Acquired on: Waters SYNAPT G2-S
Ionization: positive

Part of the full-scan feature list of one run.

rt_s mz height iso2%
18 159.1167 5.1e2 -
26 239.1214 5.7e2 -
26 135.0800 3.4e2 -
31 179.1073 4.8e2 -
31 207.1366 3.8e2 -
42 135.0446 2.0e3 -
42 307.0825 1.5e3 -
42 138.0548 1.5e3 -
46 245.8778 2.0e3 -
46 139.0503 1.6e3 -
51 336.1278 2.0e3 -
54 253.1050 2.2e3 -
54 134.9928 2.1e3 -
54 136.0616 2.1e3 -
54 255.0857 2.1e3 -
54 141.0481 1.8e3 -
54 224.1280 1.7e3 -
54 210.0247 1.7e3 -
54 213.0581 1.7e3 -
54 139.0738 1.6e3 -
54 120.9817 1.6e3 -
54 277.1381 1.5e3 -
54 103.9554 1.5e3 -
54 196.0792 1.5e3 -
54 152.0707 1.4e3 -
54 212.9697 1.4e3 -
54 174.0771 1.4e3 -
54 134.1179 1.3e3 -
54 227.0885 1.3e3 -
54 192.1031 1.2e3 -
54 191.0837 1.1e3 -
54 268.2641 1.1e3 -
54 281.0506 1.1e3 -
54 127.0731 1.0e3 -
54 240.0684 1.0e3 -
54 229.1429 9.6e2 -
54 156.1028 9.2e2 -
54 149.0963 9.0e2 -
54 166.0869 8.9e2 -
59 196.0089 2.2e3 -
59 292.1027 2.2e3 -
59 330.0812 2.1e3 -
59 138.9880 2.1e3 -
59 234.0944 1.9e3 -
59 200.0733 1.9e3 -
59 196.9925 1.8e3 -
59 214.0878 1.8e3 -
59 158.0968 1.7e3 -
59 155.9833 1.7e3 -
59 117.0699 1.5e3 -
59 243.1174 1.5e3 -
59 231.1161 1.5e3 -
59 245.1335 1.4e3 -
59 138.0917 1.4e3 -
59 267.1205 1.4e3 -
59 355.0698 1.3e3 -
59 261.1057 1.3e3 -
59 280.0960 1.1e3 -
59 236.1281 1.1e3 -
59 124.0870 1.1e3 -
59 239.0716 1.1e3 -
59 209.0629 1.1e3 -
59 226.0875 1.0e3 -
59 297.1301 1.0e3 -
59 192.1381 9.3e2 -
59 286.9882 9.2e2 -
59 134.0616 8.6e2 -
59 120.0473 8.3e2 -
59 157.0984 7.0e2 -
59 235.1111 6.5e2 -
59 208.0967 6.4e2 -
63 184.0460 1.8e3 -
63 383.1656 1.7e3 -
63 209.1537 1.6e3 -
63 295.0783 1.1e3 -
63 209.0405 1.1e3 -
63 229.0994 1.0e3 -
63 205.0998 1.0e3 -
63 240.2325 9.9e2 -
63 249.1075 9.6e2 -
63 189.0696 9.5e2 -
63 108.0478 8.1e2 -
63 219.1143 7.8e2 -
63 233.0600 5.9e2 -
63 161.0381 5.9e2 -
66 169.1338 1.7e3 -
66 227.0515 1.3e3 -
66 113.0532 1.1e3 -
66 201.0718 7.8e2 -
66 183.1009 6.7e2 -
71 133.0432 8.1e2 -
71 163.0884 7.4e2 -
71 301.1400 5.4e2 -
71 321.2384 5.2e2 -
75 119.0894 1.8e3 -
75 128.9536 9.2e2 -
75 144.1020 8.3e2 -
75 365.2762 6.7e2 -
75 367.1176 4.9e2 -
75 124.0392 4.1e2 -
75 170.0959 4.0e2 -
75 139.0515 2.7e2 -
79 365.1058 9.8e2 -
79 102.0919 7.5e2 -
79 203.0527 7.3e2 -
79 110.0607 6.6e2 -
79 216.1289 4.5e2 -
79 205.0667 2.9e2 -
87 758.2169 2.9e2 -
87 118.0655 2.6e2 -
91 376.2586 3.9e2 -
94 124.0246 1.5e3 -
94 288.9215 1.3e3 -
94 198.9396 1.2e3 -
94 112.9669 1.1e3 -
94 125.9869 1.0e3 -
94 139.9884 1.0e3 -
94 110.0087 5.2e2 -
94 224.9104 5.0e2 -
99 190.9442 2.1e3 -
99 188.2120 1.9e3 -
99 127.9560 1.8e3 -
99 153.9789 1.2e3 -
99 140.9616 1.1e3 -
99 108.9616 1.1e3 -
99 151.0244 9.9e2 -
99 222.9612 9.5e2 -
99 157.0829 9.3e2 -
99 157.1699 7.5e2 -
99 186.0349 7.5e2 -
99 172.0185 6.0e2 -
99 298.9092 5.9e2 -
99 357.0307 5.8e2 -
99 332.8818 5.7e2 -
99 126.9727 5.7e2 -
99 320.8889 4.5e2 -
99 685.1981 2.8e2 -
99 134.0418 2.7e2 -
102 138.9640 1.7e3 -
102 121.0077 1.7e3 -
102 256.9279 1.5e3 -
102 130.9921 1.5e3 -
102 179.9904 1.3e3 -
102 196.9614 1.0e3 -
102 120.0239 9.0e2 -
102 163.0183 8.9e2 -
102 247.9429 8.7e2 -
102 236.9760 8.3e2 -
102 218.9655 7.0e2 -
102 204.9500 6.7e2 -
102 172.9339 6.4e2 -
102 208.9698 5.9e2 -
102 208.9831 4.9e2 -
102 176.9555 4.9e2 -
102 322.8832 4.6e2 -
102 155.9912 4.2e2 -
102 240.9159 3.7e2 -
102 221.9998 3.6e2 -
102 403.8301 3.6e2 -
102 138.0538 3.5e2 -
102 268.9057 3.3e2 -
102 158.0025 3.1e2 -
102 126.0552 3.0e2 -
102 232.9813 3.0e2 -
102 151.0553 3.0e2 -
102 194.0066 2.8e2 -
107 224.9559 1.7e3 -
107 130.0081 1.1e3 -
107 180.9743 1.1e3 -
107 166.9585 1.1e3 -
107 208.9124 9.8e2 -
107 251.0179 8.5e2 -
107 146.9805 6.3e2 -
107 298.8768 5.2e2 -
107 375.0400 5.1e2 -
107 133.0640 4.5e2 -
107 308.9057 4.5e2 -
107 152.9796 4.4e2 -
107 306.9120 4.0e2 -
107 610.1848 3.3e2 -
107 348.8539 2.1e2 -
107 403.0344 1.9e2 -
110 103.9559 2.0e3 -
110 132.9582 1.6e3 -
110 172.9778 8.5e2 -
110 104.0089 8.5e2 -
110 238.0609 8.2e2 -
110 238.9707 8.0e2 -
110 112.9543 7.9e2 -
110 242.9144 7.2e2 -
110 240.0600 6.2e2 -
110 207.9855 5.6e2 -
110 362.8754 5.5e2 -
110 224.9271 4.9e2 -
110 168.9822 4.6e2 -
110 178.9226 4.3e2 -
110 218.9017 3.9e2 -
110 274.9298 3.3e2 -
110 374.8262 2.4e2 -
110 242.9245 2.3e2 -
